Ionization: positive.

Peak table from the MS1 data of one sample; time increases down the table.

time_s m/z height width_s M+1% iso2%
872 394.342 3.9e1 5 - -
872 158.970 3.7e1 4 - -
872 450.412 9.3e1 17 - -
872 410.360 7.8e1 12 - -
872 462.414 6.5e1 4 - -
872 465.415 6.4e1 3 - -
872 453.415 5.4e1 8 - -
872 672.527 4.5e1 7 - -
872 380.332 4.2e1 5 - -
872 245.886 3.9e1 6 - -
873 182.968 1.3e2 38 - -
873 524.511 6.2e1 10 - -
873 564.541 6.1e1 3 - -
873 421.360 5.3e1 7 - -
873 144.991 3.9e1 4 - -
873 584.493 5.9e1 6 - -
873 542.431 5.7e1 5 - -
873 442.440 4.7e1 6 - -
873 574.529 4.6e1 6 - -
873 530.467 4.4e1 9 - -
873 594.586 4.2e1 6 - -
873 604.574 3.9e1 7 - -
873 596.603 3.9e1 5 - -
874 451.401 5.2e1 17 - -
874 618.591 3.7e1 3 - -
874 482.429 1.3e2 5 - -
874 588.533 4.7e1 5 - -
874 456.458 4.4e1 10 - -
874 409.359 3.8e1 4 - -
874 523.494 3.7e1 6 - -
875 526.435 1.1e2 3 - -
875 550.531 6.5e1 10 - -
875 560.511 4.8e1 6 - -
875 284.920 4.4e1 5 - -
875 394.348 4.1e1 5 - -
875 158.966 4.0e1 2 - -
875 602.554 4.5e1 4 - -
875 401.291 4.2e1 3 - -
875 672.518 3.5e1 12 - -
876 491.439 5.6e1 13 - -
876 469.443 4.5e1 8 - -
876 540.446 4.5e1 4 - -
876 517.455 3.9e1 7 - -
876 521.483 3.6e1 5 - -
876 576.542 5.9e1 12 - -
876 428.425 4.2e1 5 - -
877 440.425 8.4e1 3 - -
877 566.554 6.3e1 6 - -
877 584.486 6.2e1 3 - -
877 145.959 4.6e1 22 - -
877 565.537 3.9e1 5 - -
877 492.453 9.7e1 16 - -
877 550.521 6.9e1 3 - -
877 423.357 5.6e1 4 - -
877 612.546 3.4e1 6 - -
877 498.494 3.4e1 4 - -
878 526.429 1.2e2 3 - -
878 186.986 9.3e1 18 - -
878 445.334 5.2e1 7 - -
878 142.995 4.1e1 19 - -
878 503.443 3.9e1 5 - -
878 582.586 3.8e1 4 - -
878 510.500 6.1e1 6 - -
879 452.414 1.4e2 6 45 -
879 618.590 5.6e1 6 - -
879 577.546 4.7e1 13 - -
879 475.408 4.1e1 4 - -
879 436.386 5.3e1 5 - -
879 379.312 4.2e1 16 - -
879 485.391 4.0e1 20 - -
879 437.382 3.7e1 6 - -
879 467.359 3.6e1 4 - -
880 528.418 9.5e1 6 - -
880 518.473 7.1e1 7 - -
880 576.538 6.9e1 4 - -
880 654.336 3.8e1 7 - -
880 575.531 3.4e1 10 - -
880 462.408 7.4e1 43 - -
880 530.464 6.5e1 7 55 -
880 284.913 5.1e1 7 - -
880 598.515 4.8e1 6 - -
881 637.304 1.3e2 8 35 -
881 454.442 1.1e2 4 - -
881 512.413 5.5e1 6 - -
881 422.378 5.3e1 8 - -
881 487.373 4.3e1 7 - -
881 425.380 3.8e1 2 - -
881 460.395 3.4e1 6 - -
881 526.432 1.1e2 4 37 -
881 602.563 5.8e1 7 - -
881 486.410 4.1e1 7 - -
882 478.437 1.5e2 6 - -
882 523.484 4.3e1 8 - -
882 623.616 4.3e1 7 - -
882 533.478 5.7e1 4 - -
882 428.417 5.5e1 7 - -
882 335.275 5.2e1 3 - -
882 650.627 4.2e1 7 - -
882 498.505 4.1e1 11 - -
882 449.384 3.8e1 8 - -
